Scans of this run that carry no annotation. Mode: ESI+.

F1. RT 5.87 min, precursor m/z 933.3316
95.042	8
114.063	8
177.055	25
178.058	11
229.160	10
338.104	8
538.737	12
564.046	7
737.260	8
933.332	100

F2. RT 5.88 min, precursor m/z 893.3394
137.060	21
177.054	100
183.127	11
239.126	19
337.105	29
355.118	18
356.122	11
364.157	12
400.249	11
483.755	11

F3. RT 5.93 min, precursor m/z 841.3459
189.127	4
261.105	8
280.179	6
661.297	4
662.276	5
721.301	7
722.312	4
781.325	27
782.331	10
841.344	100

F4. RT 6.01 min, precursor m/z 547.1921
233.077	15
261.112	6
307.219	5
337.103	100
338.105	13
545.346	9

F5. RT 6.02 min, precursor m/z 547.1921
233.075	12
307.226	5
337.104	100
338.106	23
339.105	4
545.353	6

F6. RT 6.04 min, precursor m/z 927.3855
233.075	12
265.147	8
276.166	9
337.101	15
369.090	13
466.899	8
867.352	10
923.012	63
924.032	33
927.385	100

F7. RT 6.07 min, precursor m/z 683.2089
217.045	25
337.103	100
338.109	27
339.106	5
365.095	6
365.132	28
366.138	21
367.136	7
369.093	15

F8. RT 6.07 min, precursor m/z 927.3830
255.133	9
261.112	7
337.095	8
426.237	7
808.329	6
867.355	16
868.356	8
923.011	32
924.020	14
927.377	100

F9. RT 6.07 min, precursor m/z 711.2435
217.046	15
337.112	8
365.098	19
365.135	100
366.140	25
369.090	8

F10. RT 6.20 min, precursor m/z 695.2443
337.103	29
338.105	5
381.130	100
382.131	18
383.139	5

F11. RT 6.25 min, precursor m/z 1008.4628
95.049	48
337.100	46
391.227	49
451.250	66
452.246	37
511.265	100
512.273	37
571.286	69
871.403	50
953.404	45

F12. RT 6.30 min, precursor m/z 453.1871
95.044	11
95.081	9
101.063	10
123.132	11
170.940	9
197.200	9
233.071	10
249.897	10
341.160	13
453.186	100

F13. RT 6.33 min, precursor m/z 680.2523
337.103	49
338.105	9
365.134	100
366.139	21
367.142	4

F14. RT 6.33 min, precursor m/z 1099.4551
177.050	8
195.101	7
405.223	7
411.273	8
508.338	7
520.298	7
522.266	7
537.285	10
613.977	7
1099.453	100

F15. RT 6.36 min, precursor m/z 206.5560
105.034	100
106.036	12
135.100	9
147.983	11
160.991	15
178.998	29
180.002	8
197.011	46
199.042	11
202.008	19

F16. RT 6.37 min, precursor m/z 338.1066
83.055	52
105.031	89
106.036	36
107.036	41
108.043	53
130.059	33
152.111	41
162.969	34
269.179	34
338.104	100

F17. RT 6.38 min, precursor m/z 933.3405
469.045	4
619.223	100
620.225	27
621.223	8
637.232	19
638.235	7

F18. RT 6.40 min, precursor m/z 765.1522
451.036	30
452.039	7
469.046	100
470.052	18
471.045	8

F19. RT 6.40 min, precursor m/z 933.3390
619.223	100
620.225	33
621.225	10
637.235	20
638.236	8

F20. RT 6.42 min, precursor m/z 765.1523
337.101	6
451.036	42
452.040	9
469.046	100
470.049	17
471.047	6

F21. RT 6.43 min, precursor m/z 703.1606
149.058	7
371.074	4
389.045	27
391.040	12
407.056	100
408.059	18
409.054	31
410.056	6

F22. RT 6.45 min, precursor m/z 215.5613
105.034	100
106.037	12
147.980	7
160.990	39
161.991	8
179.000	40
180.005	13
184.003	15
197.011	89
202.014	27

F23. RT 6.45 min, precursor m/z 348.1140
105.033	35
109.063	6
149.060	100
150.062	24
163.079	6
175.028	6
179.004	9
183.099	7
209.046	7
235.099	6

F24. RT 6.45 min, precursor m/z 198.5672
105.034	100
120.035	23
163.021	25
164.032	13
165.019	15
181.033	27
182.034	15
183.032	14
189.045	16
197.014	13

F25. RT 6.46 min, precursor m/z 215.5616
77.046	5
105.033	60
119.006	5
147.984	12
160.991	50
165.994	15
179.001	31
184.005	5
197.012	100
202.014	13

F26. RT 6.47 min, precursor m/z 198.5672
101.023	18
105.034	100
119.034	26
121.029	27
137.043	12
147.012	12
163.021	31
181.035	44
182.033	16
183.032	15

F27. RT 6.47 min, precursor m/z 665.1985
337.103	100
338.106	18
353.076	31

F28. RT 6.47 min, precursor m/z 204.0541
105.033	100
156.009	8
160.989	55
165.989	8
178.999	80
179.975	8
184.004	26
197.012	75
197.091	7
202.012	37

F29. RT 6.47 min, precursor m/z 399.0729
105.033	33
149.060	100
160.992	24
179.003	8
197.012	14
215.022	56
233.030	8
251.018	6
267.054	7
357.106	8

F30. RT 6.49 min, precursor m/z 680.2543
337.103	48
338.110	12
365.134	100
366.138	21

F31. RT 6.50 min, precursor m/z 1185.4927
337.103	21
338.103	7
496.233	5
712.642	4
754.447	5
804.431	5
817.282	6
879.015	5
999.933	6
1185.491	100

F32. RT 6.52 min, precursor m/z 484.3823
105.034	40
149.059	100
225.062	8
326.109	12
329.087	9
355.100	15
356.099	9
459.127	36
460.129	14
461.125	11

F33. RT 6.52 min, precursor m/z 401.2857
105.032	5
149.061	10
160.989	3
179.001	3
197.009	7
215.021	9
249.035	2
267.050	3
373.225	3
401.284	100

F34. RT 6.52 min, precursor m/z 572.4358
149.057	5
261.107	36
262.111	5
337.103	100
338.113	12
569.203	5

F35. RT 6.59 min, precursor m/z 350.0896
105.032	35
121.027	50
133.085	10
149.060	86
150.062	14
165.053	100
166.057	14
230.071	9
233.077	93
335.282	9

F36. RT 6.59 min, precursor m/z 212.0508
77.041	8
105.033	100
107.088	7
135.121	6
149.061	30
161.001	10
181.036	13
199.041	31
201.081	8
203.025	6

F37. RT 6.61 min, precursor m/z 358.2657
105.033	100
111.115	10
142.157	8
151.041	8
163.077	38
187.008	14
199.083	9
205.019	12
261.187	10
322.229	8

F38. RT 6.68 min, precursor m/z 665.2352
337.103	78
338.104	13
351.118	100
352.123	20
353.127	4

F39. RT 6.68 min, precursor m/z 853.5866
133.087	6
234.177	11
337.097	8
338.111	11
397.747	6
407.043	6
593.124	6
597.029	6
691.406	7
853.585	100

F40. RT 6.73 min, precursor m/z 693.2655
177.109	5
337.104	4
351.119	63
352.122	13
365.135	100
366.136	18
367.142	5

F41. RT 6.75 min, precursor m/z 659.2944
149.060	11
163.073	5
289.115	8
337.106	14
345.179	100
346.183	20

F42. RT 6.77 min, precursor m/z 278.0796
105.034	46
149.060	16
163.026	19
179.000	20
181.041	24
197.008	25
215.020	53
224.125	100
233.031	13
267.046	11

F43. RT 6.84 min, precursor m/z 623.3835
133.086	18
177.112	13
188.102	6
221.139	6
247.203	9
291.231	12
337.103	100
338.106	21
407.201	6
451.229	9

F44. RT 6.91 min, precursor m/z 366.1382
105.033	56
106.045	12
140.079	8
215.017	8
216.024	8
262.799	11
301.076	8
345.063	8
363.247	10
366.138	100

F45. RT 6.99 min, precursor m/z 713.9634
89.060	53
133.086	100
177.112	72
221.135	31
247.207	36
291.230	66
309.186	23
371.158	22
680.397	48
680.899	34

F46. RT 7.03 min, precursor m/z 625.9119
121.064	30
133.087	100
165.089	44
177.112	88
247.205	48
273.222	29
291.231	86
592.343	62
592.849	44
603.337	29

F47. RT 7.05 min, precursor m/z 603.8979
133.086	20
165.089	7
177.112	15
247.204	10
261.109	24
291.229	14
292.233	6
365.134	100
366.137	16
570.332	7

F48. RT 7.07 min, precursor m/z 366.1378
105.033	57
106.036	9
107.034	7
159.115	5
160.994	6
163.076	13
215.025	9
243.096	22
244.104	11
366.138	100

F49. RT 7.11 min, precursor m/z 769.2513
365.133	7
399.109	8
427.104	100
428.109	25
445.117	35
446.119	10

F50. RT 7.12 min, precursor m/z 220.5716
105.033	85
106.037	6
147.981	6
160.990	15
179.000	15
197.010	52
199.042	9
202.014	8
215.021	100
216.023	12

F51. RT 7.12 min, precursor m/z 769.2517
163.074	6
365.136	8
399.110	10
427.105	100
428.109	23
429.112	5
445.115	44
446.117	10

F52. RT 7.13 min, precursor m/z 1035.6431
691.313	100
692.314	50
693.317	18
694.309	12
709.320	16
710.318	6
711.316	11
1031.697	11
1032.692	7
1035.637	96

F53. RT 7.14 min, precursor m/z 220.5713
105.033	81
106.035	8
160.991	24
164.028	6
179.002	29
184.002	6
197.010	22
199.045	18
203.018	6
215.021	100

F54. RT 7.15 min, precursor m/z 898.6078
133.087	35
177.112	44
221.138	16
247.204	36
291.230	38
335.259	20
365.134	17
881.594	21
882.592	17
898.605	100

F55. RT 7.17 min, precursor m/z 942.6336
133.085	88
175.096	21
177.111	62
291.230	50
292.237	18
365.134	38
599.014	19
925.604	37
926.612	25
942.632	100

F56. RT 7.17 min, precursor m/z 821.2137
133.085	5
365.135	19
375.039	10
479.066	43
480.068	6
481.065	10
497.076	100
498.079	20
499.079	5
819.484	6

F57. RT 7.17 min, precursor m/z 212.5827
77.040	6
105.032	63
106.037	6
145.013	6
163.024	8
181.033	21
183.031	7
199.044	100
200.046	31
201.043	13

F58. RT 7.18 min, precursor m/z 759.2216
184.071	29
399.109	33
417.077	36
418.211	12
419.075	10
435.087	100
436.085	27
437.083	39
463.091	11
756.956	10

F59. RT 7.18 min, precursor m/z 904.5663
115.075	6
163.074	8
177.110	8
191.105	4
309.195	4
365.135	10
416.298	4
563.277	5
632.776	6
904.570	100

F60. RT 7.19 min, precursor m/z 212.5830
93.068	7
105.033	82
145.012	6
149.060	10
163.022	14
181.033	45
182.034	18
199.041	100
200.044	26
201.047	19

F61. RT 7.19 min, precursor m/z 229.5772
105.032	51
149.055	4
160.989	14
179.002	22
197.010	35
202.015	5
215.022	100
216.023	15

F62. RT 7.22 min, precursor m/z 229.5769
105.033	61
110.973	6
160.989	28
179.000	22
184.001	6
197.011	42
198.017	6
202.008	6
205.095	9
215.022	100

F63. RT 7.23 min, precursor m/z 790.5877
133.086	98
177.111	54
178.118	14
184.072	31
221.136	29
445.226	26
773.555	27
787.465	40
788.471	20
790.584	100

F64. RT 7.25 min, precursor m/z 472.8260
89.062	53
117.090	20
133.084	100
163.079	23
177.111	32
247.205	21
283.174	21
289.157	34
437.239	21
471.314	24

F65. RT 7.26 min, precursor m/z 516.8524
89.060	43
133.085	100
163.077	36
166.089	28
177.112	43
210.119	24
221.140	21
283.177	41
333.144	22
377.211	20

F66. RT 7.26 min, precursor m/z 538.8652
89.058	16
133.085	100
161.113	12
163.076	29
175.099	13
177.111	31
221.135	17
241.214	46
265.164	17
536.352	12

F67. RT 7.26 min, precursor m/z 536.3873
105.034	19
133.086	100
163.074	34
177.113	84
221.138	18
283.175	16
327.198	18
362.130	57
365.136	18
503.136	43

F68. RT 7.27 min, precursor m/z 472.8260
89.058	31
133.085	100
163.077	29
177.111	78
219.121	21
289.123	30
291.154	18
365.130	20
459.296	20
471.138	45

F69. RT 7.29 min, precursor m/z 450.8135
89.061	35
105.034	35
133.085	40
177.111	34
241.216	100
283.095	64
337.208	48
375.197	39
377.212	40
449.298	37

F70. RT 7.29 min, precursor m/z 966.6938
131.089	11
133.084	38
177.113	35
221.139	14
233.173	14
315.292	13
365.136	13
949.667	26
950.667	11
966.692	100

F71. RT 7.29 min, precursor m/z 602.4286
133.085	15
177.112	9
261.108	16
301.139	13
365.135	100
366.136	16

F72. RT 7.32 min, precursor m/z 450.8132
131.070	29
133.085	100
177.111	44
241.219	67
289.162	29
329.252	24
333.182	31
377.228	28
433.192	88
449.286	28

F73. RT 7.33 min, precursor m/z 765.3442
365.134	100
366.137	21
423.197	39
424.201	9

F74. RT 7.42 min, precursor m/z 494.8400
89.060	16
133.085	100
155.100	13
177.112	64
178.116	12
221.137	25
283.172	13
289.164	13
333.189	15
375.198	19

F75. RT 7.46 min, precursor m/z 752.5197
177.108	2
337.107	1
437.149	2
455.271	2
752.520	100

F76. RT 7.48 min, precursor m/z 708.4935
365.134	38
366.136	7
708.493	100

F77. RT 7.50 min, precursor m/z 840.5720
133.086	3
134.090	1
177.113	2
178.115	1
221.137	1
365.133	2
836.610	2
837.616	3
840.573	100

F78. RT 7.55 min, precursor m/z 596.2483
105.033	29
133.085	8
149.059	100
150.062	10
163.075	68
164.079	9
193.084	15

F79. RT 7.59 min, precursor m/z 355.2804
134.066	9
143.028	11
147.051	11
191.077	12
261.109	12
305.130	9
331.214	11
353.198	14
353.356	9
355.279	100

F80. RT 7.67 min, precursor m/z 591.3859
149.061	2
337.103	2
365.135	2
411.355	2
480.223	2
531.384	2
547.343	4
548.349	2
589.390	25
591.385	100

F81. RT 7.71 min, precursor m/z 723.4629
253.144	2
337.119	1
355.279	3
363.149	1
499.238	2
544.433	2
679.432	2
680.429	2
721.503	14
723.462	100

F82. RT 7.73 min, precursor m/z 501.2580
215.044	35
345.137	15
371.122	26
399.194	35
401.209	12
427.180	14
443.333	14
445.197	32
485.344	13
501.259	100

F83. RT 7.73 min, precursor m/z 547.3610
233.079	4
337.103	30
338.100	4
433.282	4
487.361	4
503.316	10
504.333	3
505.322	3
545.364	73
547.359	100

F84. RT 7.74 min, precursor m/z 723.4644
97.101	4
325.195	5
355.278	10
357.662	3
365.139	3
437.289	3
552.323	4
679.417	7
721.495	35
723.470	100

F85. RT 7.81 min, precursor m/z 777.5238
355.280	92
356.283	18
389.168	5
445.231	100
446.233	24

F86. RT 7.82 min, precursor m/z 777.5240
355.280	87
356.284	17
445.231	100
446.234	23

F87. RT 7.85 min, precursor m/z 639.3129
325.198	100
326.201	21
337.103	81
338.103	19

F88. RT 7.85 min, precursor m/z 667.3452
325.198	66
326.200	13
355.280	38
356.286	7
365.134	100
366.137	17
663.465	30
664.468	90
665.470	21

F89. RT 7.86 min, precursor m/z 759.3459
184.073	23
389.172	5
445.229	100
446.235	25
447.233	5

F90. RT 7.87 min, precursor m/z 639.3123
325.196	100
326.200	21
337.103	79
338.106	14

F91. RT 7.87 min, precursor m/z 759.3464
184.072	26
389.168	6
445.231	100
446.235	25

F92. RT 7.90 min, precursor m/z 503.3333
259.039	7
281.188	5
389.259	6
411.327	5
443.337	11
444.335	11
500.386	5
501.339	96
501.372	100
503.332	78

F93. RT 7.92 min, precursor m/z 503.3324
105.033	5
157.014	7
251.076	5
309.162	10
337.214	5
345.234	5
486.332	5
501.336	61
501.374	100
503.336	36

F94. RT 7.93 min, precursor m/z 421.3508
134.983	36
152.993	81
162.977	52
180.989	100
181.994	6
198.998	18

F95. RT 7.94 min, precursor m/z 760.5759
89.061	8
133.084	22
177.111	11
184.073	53
221.136	7
445.231	100
446.238	19
451.261	6
743.543	7
760.581	12

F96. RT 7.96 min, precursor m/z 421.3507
106.986	6
134.985	20
135.985	6
152.994	100
162.979	62
177.132	7
180.990	95
198.998	10
259.071	6
275.195	7

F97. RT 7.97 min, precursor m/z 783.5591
184.073	18
355.280	100
356.284	19
357.285	5
451.264	36
452.266	10

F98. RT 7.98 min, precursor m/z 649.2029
105.033	8
149.059	26
337.103	83
338.103	10
365.134	4
527.164	6
647.427	4
649.203	100

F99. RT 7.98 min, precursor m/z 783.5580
184.072	33
355.280	100
356.282	23
451.263	36
452.269	8

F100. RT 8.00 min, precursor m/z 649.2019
149.059	17
337.103	100
338.108	13
365.135	12
649.201	60

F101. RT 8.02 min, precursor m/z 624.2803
105.033	13
150.062	4
163.074	55
164.077	6
311.255	24
325.197	16
337.103	100
338.107	13
411.355	7
429.372	5

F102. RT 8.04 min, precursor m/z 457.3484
85.102	2
105.075	2
117.073	2
167.086	2
230.156	2
239.182	2
346.346	2
377.321	2
455.338	2
457.347	100

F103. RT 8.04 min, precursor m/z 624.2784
105.034	22
133.087	5
163.075	100
164.075	8
311.254	31
312.259	5
325.196	7
337.103	88
338.107	25
429.376	5

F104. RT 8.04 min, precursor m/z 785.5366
184.071	93
325.187	6
355.276	4
356.281	6
441.206	8
445.228	16
497.268	100
498.273	22
499.275	8

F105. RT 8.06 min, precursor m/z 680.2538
337.104	52
338.108	9
365.135	100
366.136	33
367.140	6
677.478	22
678.481	12

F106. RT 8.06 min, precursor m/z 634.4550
149.061	11
311.256	8
325.193	6
337.103	28
630.225	5
631.239	15
631.421	27
632.245	7
632.421	26
634.457	100

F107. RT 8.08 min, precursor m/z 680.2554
337.102	46
338.107	9
365.134	100
366.139	22
677.484	8
678.484	4

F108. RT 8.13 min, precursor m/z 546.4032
111.117	4
163.071	4
189.165	5
225.163	4
233.078	8
337.103	43
338.104	12
424.800	4
543.372	4
546.401	100

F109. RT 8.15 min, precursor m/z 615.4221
211.146	3
227.127	4
311.256	6
325.197	13
337.100	6
365.137	4
407.178	5
612.401	3
613.400	4
615.419	100

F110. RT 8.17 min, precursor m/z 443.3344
123.082	5
125.095	12
151.074	31
167.069	6
179.070	27
193.154	4
197.084	12
207.065	14
225.074	43
443.332	100

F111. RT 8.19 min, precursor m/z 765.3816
184.073	5
337.104	29
338.108	4
451.265	100
452.270	21
453.268	5

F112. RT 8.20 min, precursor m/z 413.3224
97.100	3
109.066	3
123.115	3
145.100	6
157.097	3
159.116	4
175.156	3
176.148	3
411.354	5
413.322	100

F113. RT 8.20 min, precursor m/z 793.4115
184.072	7
337.108	5
365.134	63
366.136	17
369.290	7
451.264	100
452.264	22
453.279	6
605.548	7
775.536	5

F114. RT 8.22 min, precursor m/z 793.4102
151.094	14
184.069	13
337.107	22
338.111	10
365.134	66
451.264	100
452.267	50
775.535	13
776.545	9
789.461	9

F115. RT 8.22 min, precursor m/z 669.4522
89.058	14
141.167	13
177.113	11
325.198	63
365.135	100
366.139	33
660.948	28
661.449	13
663.413	14
663.928	16

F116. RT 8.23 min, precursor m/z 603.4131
133.084	11
261.101	14
337.104	24
345.130	11
365.134	100
366.139	34
597.375	23
601.361	14
601.403	11
601.424	14

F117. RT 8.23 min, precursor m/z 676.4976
184.071	4
337.103	43
365.134	100
366.138	10
674.405	6
674.908	5

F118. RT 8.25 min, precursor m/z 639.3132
124.996	7
133.095	7
164.073	7
325.195	100
325.284	6
326.198	17
337.103	86
338.112	21
411.351	7
637.426	52

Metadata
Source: Homo sapiens
Acquired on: maXis
Study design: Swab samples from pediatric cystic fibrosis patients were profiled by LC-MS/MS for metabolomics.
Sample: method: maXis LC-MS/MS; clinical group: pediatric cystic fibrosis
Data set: Pediatric CF samples
